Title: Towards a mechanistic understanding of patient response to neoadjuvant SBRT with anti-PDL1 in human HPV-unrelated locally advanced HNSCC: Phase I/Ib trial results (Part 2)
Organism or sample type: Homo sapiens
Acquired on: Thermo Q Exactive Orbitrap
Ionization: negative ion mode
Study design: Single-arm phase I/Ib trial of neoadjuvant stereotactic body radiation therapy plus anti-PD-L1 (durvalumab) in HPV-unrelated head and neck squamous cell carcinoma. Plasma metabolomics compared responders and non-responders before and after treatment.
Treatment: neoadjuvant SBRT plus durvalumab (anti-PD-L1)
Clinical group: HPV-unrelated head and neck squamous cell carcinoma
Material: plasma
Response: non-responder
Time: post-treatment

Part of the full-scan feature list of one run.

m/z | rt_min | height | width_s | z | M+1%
315.181 | 1.77 | 2.5e4 | 4 | - | -
108.055 | 1.77 | 2.4e4 | 10 | - | -
160.953 | 1.77 | 2.3e4 | 5 | - | -
193.122 | 1.78 | 1.6e5 | 1 | - | -
627.375 | 1.78 | 1.3e5 | 1 | 1 | 37
413.201 | 1.78 | 1.1e5 | 1 | - | -
235.973 | 1.78 | 1.1e5 | 4 | - | -
172.993 | 1.78 | 9.6e4 | 5 | - | -
231.498 | 1.78 | 7.9e4 | 1 | - | -
272.073 | 1.78 | 5.8e4 | 1 | - | -
221.958 | 1.78 | 5.2e4 | 4 | - | -
239.128 | 1.78 | 4.7e4 | 2 | - | -
236.971 | 1.78 | 4.6e4 | 3 | - | -
227.041 | 1.78 | 2.7e4 | 4 | - | -
222.955 | 1.78 | 2.4e4 | 2 | - | -
227.201 | 1.78 | 2.1e4 | 19 | - | -
346.993 | 1.78 | 1.9e4 | 60 | - | -
443.155 | 1.78 | 1.5e5 | 1 | - | -
234.975 | 1.78 | 1.3e5 | 4 | - | -
183.102 | 1.78 | 1.0e5 | 8 | - | -
158.977 | 1.78 | 1.0e5 | 5 | - | -
195.065 | 1.78 | 6.6e4 | 3 | - | -
245.139 | 1.78 | 6.3e4 | 5 | - | -
321.147 | 1.78 | 6.1e4 | 2 | - | -
177.967 | 1.78 | 5.6e4 | 5 | - | -
149.936 | 1.78 | 5.3e4 | 4 | - | -
163.951 | 1.78 | 4.4e4 | 4 | - | -
234.109 | 1.78 | 4.2e4 | 1 | - | -
237.076 | 1.78 | 4.2e4 | 4 | - | -
465.248 | 1.78 | 3.8e4 | 1 | - | -
99.044 | 1.78 | 3.6e4 | 9 | - | -
151.075 | 1.78 | 3.3e4 | 2 | - | -
567.317 | 1.78 | 3.1e4 | 1 | - | -
207.941 | 1.78 | 3.1e4 | 4 | - | -
342.000 | 1.78 | 2.6e4 | 4 | - | -
139.075 | 1.78 | 2.5e4 | 5 | - | -
191.070 | 1.78 | 2.3e4 | 2 | - | -
142.050 | 1.78 | 2.3e4 | 30 | - | -
275.150 | 1.78 | 2.0e4 | 3 | - | -
377.075 | 1.78 | 2.0e4 | 2 | - | -
313.166 | 1.78 | 1.9e4 | 7 | - | -
366.102 | 1.78 | 1.8e4 | 5 | - | -
425.152 | 1.79 | 1.1e5 | 2 | - | -
179.070 | 1.79 | 5.8e4 | 2 | - | -
141.091 | 1.79 | 1.0e5 | 2 | - | -
180.102 | 1.79 | 6.8e4 | 1 | - | -
493.244 | 1.79 | 6.1e4 | 2 | - | -
241.081 | 1.79 | 5.9e4 | 2 | - | -
589.303 | 1.79 | 4.8e4 | 1 | - | -
164.926 | 1.79 | 4.4e4 | 3 | - | -
127.039 | 1.79 | 2.8e4 | 9 | - | -
193.926 | 1.79 | 2.7e4 | 3 | - | -
226.144 | 1.79 | 2.5e4 | 2 | - | -
157.061 | 1.79 | 1.3e4 | 7 | - | -
203.071 | 1.80 | 1.7e5 | 2 | - | -
376.131 | 1.80 | 1.6e5 | 3 | 1 | 20
101.059 | 1.80 | 1.4e5 | 29 | - | -
82.040 | 1.80 | 1.1e5 | 22 | - | -
300.044 | 1.80 | 6.6e4 | 4 | - | -
390.147 | 1.80 | 6.3e4 | 3 | 1 | 24
102.955 | 1.80 | 6.2e4 | 6 | - | -
287.087 | 1.80 | 5.3e4 | 5 | - | -
363.060 | 1.80 | 4.8e4 | 3 | - | -
377.022 | 1.80 | 3.7e4 | 4 | - | -
273.171 | 1.80 | 3.5e4 | 7 | - | -
100.932 | 1.80 | 3.2e4 | 5 | - | -
353.031 | 1.80 | 3.0e4 | 3 | - | -
92.973 | 1.80 | 3.0e4 | 32 | - | -
287.150 | 1.80 | 2.8e4 | 7 | - | -
209.085 | 1.80 | 2.8e4 | 3 | - | -
118.926 | 1.80 | 2.7e4 | 17 | - | -
279.126 | 1.80 | 2.7e4 | 3 | - | -
292.101 | 1.80 | 2.6e4 | 2 | - | -
255.088 | 1.80 | 2.4e4 | 6 | - | -
93.000 | 1.80 | 2.2e4 | 4 | - | -
104.952 | 1.80 | 2.2e4 | 6 | - | -
371.190 | 1.80 | 2.1e4 | 2 | - | -
142.974 | 1.80 | 1.8e4 | 5 | - | -
165.836 | 1.80 | 1.5e4 | 2 | - | -
100.022 | 1.80 | 1.4e4 | 6 | - | -
94.924 | 1.80 | 1.3e4 | 6 | - | -
275.090 | 1.81 | 1.2e5 | 1 | - | -
168.102 | 1.81 | 2.7e4 | 5 | - | -
397.205 | 1.81 | 1.2e5 | 1 | - | -
447.187 | 1.81 | 9.3e4 | 1 | - | -
498.289 | 1.81 | 7.7e4 | 1 | 1 | 34
347.162 | 1.81 | 2.9e4 | 2 | - | -
220.941 | 1.82 | 1.8e5 | 1 | - | -
183.138 | 1.82 | 1.4e5 | 3 | - | -
117.927 | 1.82 | 1.2e5 | 36 | - | -
349.122 | 1.82 | 9.5e4 | 2 | - | -
172.105 | 1.82 | 8.1e4 | 7 | - | -
359.171 | 1.82 | 6.6e4 | 3 | - | -
165.091 | 1.82 | 6.4e4 | 2 | - | -
301.041 | 1.82 | 6.1e4 | 4 | - | -
443.141 | 1.82 | 5.7e4 | 5 | 1 | 27
276.054 | 1.82 | 5.7e4 | 4 | - | -
211.097 | 1.82 | 5.1e4 | 3 | - | -
114.933 | 1.82 | 4.1e4 | 19 | - | -
283.155 | 1.82 | 4.1e4 | 6 | - | -
237.113 | 1.82 | 4.0e4 | 2 | - | -
295.155 | 1.82 | 3.9e4 | 2 | - | -
379.140 | 1.82 | 3.8e4 | 2 | - | -
197.118 | 1.82 | 3.6e4 | 6 | - | -
76.968 | 1.82 | 3.4e4 | 4 | - | -
155.081 | 1.82 | 2.9e4 | 4 | - | -
281.249 | 1.82 | 2.3e4 | 6 | - | -
297.134 | 1.82 | 2.3e4 | 4 | - | -
339.003 | 1.82 | 2.3e4 | 3 | - | -
152.967 | 1.82 | 2.2e4 | 4 | - | -
92.926 | 1.82 | 2.1e4 | 6 | - | -
147.027 | 1.82 | 2.0e4 | 3 | - | -
611.379 | 1.82 | 1.7e4 | 2 | - | -
341.197 | 1.82 | 1.5e4 | 5 | - | -
79.029 | 1.82 | 1.4e4 | 3 | - | -
135.970 | 1.82 | 1.4e4 | 10 | - | -
199.133 | 1.83 | 1.1e5 | 3 | - | -
162.019 | 1.83 | 3.1e4 | 3 | - | -
153.867 | 1.83 | 1.6e4 | 8 | - | -
343.213 | 1.83 | 1.3e4 | 5 | - | -
507.223 | 1.83 | 1.3e5 | 2 | - | -
249.153 | 1.83 | 3.0e4 | 2 | - | -
240.095 | 1.84 | 1.1e5 | 1 | - | -
253.108 | 1.84 | 8.4e4 | 2 | - | -
195.102 | 1.84 | 5.5e4 | 2 | - | -
251.129 | 1.84 | 3.2e4 | 4 | - | -
302.073 | 1.84 | 2.0e4 | 4 | - | -
99.924 | 1.84 | 1.3e4 | 3 | - | -
290.197 | 1.85 | 1.7e5 | 3 | - | -
304.213 | 1.85 | 1.4e5 | 1 | - | -
237.098 | 1.85 | 1.2e5 | 8 | - | -
149.060 | 1.85 | 1.1e5 | 2 | - | -
255.233 | 1.85 | 1.0e5 | 33 | 1 | 13
345.050 | 1.85 | 9.9e4 | 7 | - | -
283.104 | 1.85 | 9.9e4 | 9 | - | -
466.159 | 1.85 | 9.8e4 | 2 | - | -
127.075 | 1.85 | 8.1e4 | 2 | - | -
161.099 | 1.85 | 7.5e4 | 8 | - | -
447.134 | 1.85 | 7.3e4 | 2 | - | -
286.202 | 1.85 | 6.0e4 | 1 | - | -
564.330 | 1.85 | 6.0e4 | 5 | 1 | 25
475.144 | 1.85 | 6.0e4 | 2 | - | -
272.187 | 1.85 | 5.8e4 | 2 | - | -
573.241 | 1.85 | 5.4e4 | 2 | - | -
297.119 | 1.85 | 4.5e4 | 9 | - | -
115.919 | 1.85 | 4.3e4 | 4 | - | -
160.934 | 1.85 | 4.3e4 | 4 | - | -
578.346 | 1.85 | 3.6e4 | 6 | - | -
281.139 | 1.85 | 3.6e4 | 2 | - | -
295.086 | 1.85 | 3.3e4 | 9 | - | -
297.065 | 1.85 | 3.3e4 | 6 | - | -
285.170 | 1.85 | 3.1e4 | 7 | - | -
265.093 | 1.85 | 3.0e4 | 6 | - | -
144.922 | 1.85 | 2.9e4 | 6 | - | -
313.119 | 1.85 | 2.9e4 | 2 | - | -
590.346 | 1.85 | 2.5e4 | 4 | - | -
229.996 | 1.85 | 2.5e4 | 2 | - | -
378.241 | 1.85 | 2.5e4 | 6 | - | -
287.186 | 1.85 | 2.1e4 | 4 | - | -
160.910 | 1.85 | 2.1e4 | 5 | - | -
158.911 | 1.85 | 1.8e4 | 5 | - | -
196.842 | 1.85 | 1.6e4 | 5 | - | -
205.107 | 1.85 | 1.6e4 | 5 | - | -
604.362 | 1.85 | 1.6e4 | 4 | - | -
329.109 | 1.85 | 1.4e4 | 4 | - | -
327.181 | 1.85 | 1.4e4 | 4 | - | -
253.093 | 1.85 | 1.4e4 | 6 | - | -
307.065 | 1.85 | 1.4e4 | 4 | - | -
335.021 | 1.85 | 1.2e4 | 3 | - | -
197.154 | 1.85 | 1.2e4 | 4 | - | -
305.032 | 1.85 | 1.1e4 | 3 | - | -
245.020 | 1.86 | 1.1e5 | 1 | - | -
673.257 | 1.86 | 6.9e4 | 2 | - | -
213.149 | 1.86 | 4.8e4 | 3 | - | -
222.120 | 1.86 | 4.6e4 | 10 | - | -
636.349 | 1.86 | 2.2e4 | 6 | - | -
297.171 | 1.86 | 2.1e4 | 3 | - | -
134.023 | 1.86 | 1.9e4 | 2 | - | -
508.339 | 1.86 | 1.4e4 | 7 | - | -
359.065 | 1.86 | 6.6e4 | 8 | - | -
558.333 | 1.86 | 5.2e4 | 8 | 1 | 32
530.302 | 1.86 | 4.0e4 | 3 | 1 | 30
183.037 | 1.86 | 3.7e4 | 3 | - | -
182.988 | 1.86 | 2.9e4 | 2 | - | -
301.166 | 1.86 | 2.1e4 | 6 | - | -
301.202 | 1.86 | 1.8e4 | 8 | - | -
608.318 | 1.86 | 1.7e4 | 2 | - | -
284.268 | 1.86 | 1.3e4 | 9 | - | -
165.040 | 1.87 | 1.6e5 | 2 | - | -
409.157 | 1.87 | 9.9e4 | 2 | - | -
215.009 | 1.87 | 9.2e4 | 2 | - | -
583.256 | 1.87 | 8.4e4 | 1 | - | -
225.062 | 1.87 | 4.5e4 | 1 | - | -
411.154 | 1.87 | 2.9e4 | 2 | - | -
463.306 | 1.87 | 1.7e4 | 2 | - | -
313.114 | 1.87 | 1.4e4 | 5 | - | -
169.122 | 1.88 | 3.0e4 | 3 | - | -
449.254 | 1.89 | 4.5e4 | 2 | - | -
225.149 | 1.89 | 1.9e4 | 8 | - | -
223.028 | 1.89 | 1.7e4 | 2 | - | -
254.176 | 1.90 | 5.3e4 | 3 | - | -
227.165 | 1.90 | 2.8e4 | 3 | - | -
240.160 | 1.90 | 1.7e5 | 3 | 1 | 16
138.018 | 1.90 | 1.4e5 | 3 | - | -
534.984 | 1.90 | 1.4e5 | 2 | - | -
253.144 | 1.90 | 7.1e4 | 5 | - | -
325.166 | 1.90 | 4.1e4 | 2 | - | -
137.939 | 1.90 | 2.5e4 | 6 | - | -
197.807 | 1.90 | 1.9e4 | 7 | - | -
195.810 | 1.90 | 1.5e4 | 7 | - | -
281.176 | 1.90 | 1.2e4 | 10 | - | -
857.675 | 1.90 | 1.0e4 | 12 | - | -
267.109 | 1.90 | 8.9e3 | 7 | - | -
103.002 | 1.90 | 8.6e3 | 6 | - | -
201.149 | 1.91 | 8.7e4 | 2 | - | -
135.944 | 1.91 | 6.6e4 | 6 | - | -
151.039 | 1.91 | 6.3e4 | 2 | - | -
263.129 | 1.91 | 4.5e4 | 2 | - | -
201.112 | 1.91 | 4.3e4 | 3 | - | -
315.181 | 1.91 | 3.9e4 | 2 | - | -
392.976 | 1.91 | 2.0e4 | 2 | - | -
132.899 | 1.91 | 1.6e4 | 9 | - | -
255.114 | 1.91 | 1.1e4 | 2 | - | -
482.254 | 1.91 | 7.8e3 | 4 | - | -
136.890 | 1.92 | 9.5e4 | 4 | - | -
135.894 | 1.92 | 3.1e4 | 4 | - | -
156.066 | 1.92 | 2.0e4 | 3 | - | -
419.151 | 1.92 | 1.8e4 | 7 | - | -
309.153 | 1.92 | 1.6e4 | 2 | - | -
468.289 | 1.92 | 1.5e4 | 13 | - | -
189.094 | 1.92 | 1.0e4 | 6 | - | -
351.203 | 1.93 | 1.6e5 | 9 | 1 | 19
219.105 | 1.93 | 1.4e5 | 2 | - | -
150.001 | 1.93 | 1.1e5 | 2 | - | -
802.561 | 1.93 | 1.1e5 | 15 | 1 | 46
235.082 | 1.93 | 8.6e4 | 2 | - | -
816.576 | 1.93 | 8.5e4 | 13 | 1 | 53
580.362 | 1.93 | 7.1e4 | 2 | 1 | 34
566.346 | 1.93 | 6.9e4 | 3 | 1 | 41
365.164 | 1.93 | 6.7e4 | 13 | 1 | 23
283.264 | 1.93 | 6.3e4 | 10 | - | -
761.582 | 1.93 | 6.0e4 | 10 | 1 | 39
804.575 | 1.93 | 5.9e4 | 16 | 1 | 51
281.088 | 1.93 | 5.8e4 | 2 | - | -
818.591 | 1.93 | 5.4e4 | 7 | 1 | 41
453.271 | 1.93 | 5.4e4 | 21 | 1 | 25
830.592 | 1.93 | 5.0e4 | 16 | 1 | 50
211.133 | 1.93 | 4.7e4 | 2 | - | -
844.607 | 1.93 | 3.8e4 | 15 | - | -
840.576 | 1.93 | 3.4e4 | 13 | 1 | 58
163.075 | 1.93 | 3.1e4 | 5 | - | -
357.123 | 1.93 | 3.0e4 | 6 | - | -
842.591 | 1.93 | 2.8e4 | 14 | 1 | 45
854.591 | 1.93 | 2.7e4 | 16 | 1 | 53
79.955 | 1.93 | 2.5e4 | 2 | - | -
299.186 | 1.93 | 2.5e4 | 9 | - | -
429.180 | 1.93 | 2.4e4 | 9 | - | -
241.181 | 1.93 | 2.0e4 | 5 | - | -
868.607 | 1.93 | 2.0e4 | 13 | - | -
168.029 | 1.93 | 1.9e4 | 3 | - | -
407.265 | 1.93 | 1.6e4 | 10 | - | -
745.550 | 1.93 | 1.4e4 | 7 | - | -
119.033 | 1.93 | 1.3e4 | 3 | - | -
425.185 | 1.93 | 1.3e4 | 5 | - | -
325.202 | 1.93 | 1.3e4 | 4 | - | -
125.096 | 1.93 | 1.2e4 | 3 | - | -
443.195 | 1.93 | 1.1e4 | 8 | - | -
377.290 | 1.93 | 9.7e3 | 10 | - | -
311.117 | 1.93 | 9.7e3 | 7 | - | -
327.218 | 1.93 | 9.6e3 | 6 | - | -
852.575 | 1.93 | 9.4e3 | 11 | - | -
759.566 | 1.93 | 9.4e3 | 5 | - | -
866.591 | 1.93 | 8.6e3 | 7 | - | -
800.545 | 1.93 | 8.3e3 | 8 | - | -
585.352 | 1.93 | 8.2e3 | 7 | - | -
789.613 | 1.93 | 8.1e3 | 6 | - | -
843.658 | 1.93 | 7.5e3 | 7 | - | -
239.067 | 1.94 | 7.1e4 | 2 | - | -
747.566 | 1.94 | 7.1e4 | 15 | 1 | 46
256.192 | 1.94 | 5.4e4 | 2 | - | -
826.561 | 1.94 | 4.0e4 | 15 | 1 | 57
829.579 | 1.94 | 1.7e4 | 12 | - | -
775.596 | 1.94 | 1.1e4 | 9 | - | -
448.168 | 1.94 | 1.8e5 | 2 | 1 | 22
129.091 | 1.95 | 1.6e5 | 4 | 1 | 6
279.164 | 1.95 | 1.4e5 | 2 | - | -
255.160 | 1.95 | 1.2e5 | 3 | - | -
287.223 | 1.95 | 8.5e3 | 3 | - | -
305.216 | 1.96 | 9.7e4 | 2 | - | -
141.091 | 1.96 | 9.2e4 | 3 | - | -
152.034 | 1.96 | 2.9e4 | 2 | - | -
269.176 | 1.96 | 2.1e4 | 8 | - | -
411.170 | 1.96 | 1.8e4 | 13 | - | -
272.187 | 1.96 | 1.7e4 | 2 | - | -
792.532 | 1.96 | 1.1e4 | 12 | - | -
383.175 | 1.96 | 7.7e3 | 6 | - | -
850.560 | 1.96 | 5.3e3 | 4 | - | -
353.200 | 1.97 | 1.3e5 | 2 | - | -
557.246 | 1.97 | 1.2e5 | 2 | - | -
215.165 | 1.97 | 1.1e5 | 2 | - | -
170.073 | 1.97 | 1.0e5 | 2 | - | -
480.309 | 1.97 | 7.6e4 | 6 | 1 | 26
169.065 | 1.97 | 4.2e4 | 2 | - | -
158.036 | 1.97 | 3.7e4 | 2 | - | -
433.236 | 1.97 | 2.8e4 | 2 | - | -
112.986 | 1.97 | 2.3e4 | 14 | - | -
183.010 | 1.97 | 1.7e4 | 5 | - | -
377.301 | 1.97 | 1.1e4 | 14 | - | -
530.302 | 1.98 | 1.1e5 | 3 | 1 | 24
199.133 | 1.98 | 1.0e5 | 6 | 1 | 13
323.190 | 1.98 | 3.9e4 | 3 | - | -
557.320 | 1.98 | 2.6e4 | 4 | - | -
329.233 | 1.98 | 1.6e4 | 4 | - | -
608.318 | 1.98 | 1.2e4 | 3 | - | -
192.077 | 1.98 | 4.8e3 | 4 | - | -
307.195 | 1.99 | 6.0e4 | 2 | - | -
367.215 | 1.99 | 2.8e4 | 3 | - | -
121.101 | 1.99 | 1.4e4 | 2 | - | -
270.208 | 2.00 | 9.0e4 | 2 | - | -
213.149 | 2.00 | 6.2e4 | 4 | 1 | 13
177.091 | 2.00 | 3.0e4 | 2 | - | -
285.207 | 2.00 | 1.3e4 | 4 | - | -
411.242 | 2.00 | 1.1e4 | 2 | - | -
237.149 | 2.00 | 9.1e3 | 7 | - | -
223.028 | 2.00 | 8.9e3 | 2 | - | -
239.165 | 2.00 | 6.4e3 | 4 | - | -
257.176 | 2.00 | 1.4e5 | 2 | - | -
193.123 | 2.00 | 1.1e5 | 2 | - | -
283.191 | 2.00 | 4.4e4 | 7 | 1 | 18
459.149 | 2.01 | 1.8e5 | 2 | - | -
461.146 | 2.01 | 1.3e5 | 2 | - | -
366.073 | 2.01 | 8.6e4 | 2 | - | -
277.144 | 2.02 | 2.1e4 | 3 | - | -
391.287 | 2.02 | 1.2e4 | 3 | - | -
580.362 | 2.03 | 1.6e5 | 3 | 1 | 31
566.346 | 2.03 | 1.4e5 | 3 | 1 | 26
167.107 | 2.03 | 2.4e4 | 4 | - | -
229.180 | 2.03 | 2.0e4 | 2 | - | -
279.160 | 2.03 | 1.8e4 | 2 | - | -
556.318 | 2.03 | 1.6e4 | 2 | - | -
306.201 | 2.03 | 9.2e3 | 8 | - | -
856.605 | 2.03 | 8.7e3 | 8 | - | -
129.045 | 2.04 | 5.6e3 | 3 | - | -
239.059 | 2.05 | 1.0e5 | 2 | - | -
128.011 | 2.05 | 2.8e4 | 4 | - | -
129.031 | 2.05 | 1.1e4 | 3 | - | -
271.191 | 2.06 | 2.5e4 | 2 | - | -
176.082 | 2.06 | 6.7e3 | 9 | - | -
293.176 | 2.07 | 1.1e5 | 2 | - | -
828.576 | 2.07 | 3.1e4 | 16 | - | -
283.109 | 2.07 | 1.8e4 | 3 | - | -
845.610 | 2.07 | 1.7e4 | 15 | - | -
391.306 | 2.07 | 1.4e4 | 11 | - | -
282.207 | 2.08 | 4.7e4 | 4 | - | -
103.016 | 2.09 | 1.1e5 | 3 | - | -
203.093 | 2.09 | 9.5e3 | 13 | - | -
227.165 | 2.10 | 1.1e5 | 2 | - | -
84.019 | 2.10 | 1.3e4 | 4 | - | -
251.105 | 2.10 | 1.1e4 | 6 | - | -
114.008 | 2.12 | 6.9e4 | 4 | - | -
169.122 | 2.13 | 8.9e4 | 2 | - | -
473.217 | 2.14 | 1.1e5 | 2 | - | -
459.202 | 2.14 | 6.0e4 | 2 | - | -
75.007 | 2.14 | 5.1e4 | 22 | - | -
178.024 | 2.14 | 2.3e4 | 5 | - | -
119.060 | 2.14 | 2.2e4 | 6 | - | -
107.995 | 2.14 | 8.2e4 | 16 | - | -
85.003 | 2.14 | 4.8e4 | 30 | - | -
100.003 | 2.14 | 3.7e4 | 20 | - | -
139.014 | 2.14 | 2.9e4 | 9 | - | -
135.006 | 2.14 | 2.0e4 | 5 | - | -
115.014 | 2.15 | 8.4e4 | 21 | - | -
99.990 | 2.15 | 7.6e4 | 10 | - | -
206.031 | 2.15 | 2.6e4 | 6 | - | -
99.006 | 2.15 | 2.6e4 | 7 | - | -
153.041 | 2.15 | 2.3e4 | 3 | - | -
366.221 | 2.15 | 2.2e4 | 15 | - | -
215.057 | 2.15 | 2.2e4 | 7 | - | -
124.998 | 2.16 | 3.8e4 | 23 | - | -
114.029 | 2.16 | 1.9e4 | 7 | - | -
311.223 | 2.17 | 1.0e5 | 2 | - | -
126.030 | 2.17 | 7.4e4 | 22 | - | -
152.045 | 2.17 | 5.5e4 | 21 | - | -
152.009 | 2.17 | 3.5e4 | 16 | - | -
165.041 | 2.18 | 1.8e5 | 19 | - | -
162.041 | 2.18 | 1.6e5 | 31 | - | -
111.019 | 2.18 | 1.6e5 | 23 | - | -
148.014 | 2.18 | 1.6e5 | 22 | - | -
98.034 | 2.18 | 1.3e5 | 21 | - | -
135.019 | 2.18 | 1.2e5 | 30 | - | -
154.027 | 2.18 | 1.2e5 | 5 | - | -
149.009 | 2.18 | 1.1e5 | 28 | - | -
160.014 | 2.18 | 1.0e5 | 30 | - | -
96.019 | 2.18 | 9.7e4 | 23 | - | -
139.025 | 2.18 | 7.4e4 | 19 | - | -
100.014 | 2.18 | 6.9e4 | 20 | - | -
125.034 | 2.18 | 6.7e4 | 32 | - | -
140.009 | 2.18 | 6.4e4 | 24 | - | -
167.020 | 2.18 | 6.1e4 | 21 | - | -
109.014 | 2.18 | 5.0e4 | 20 | - | -
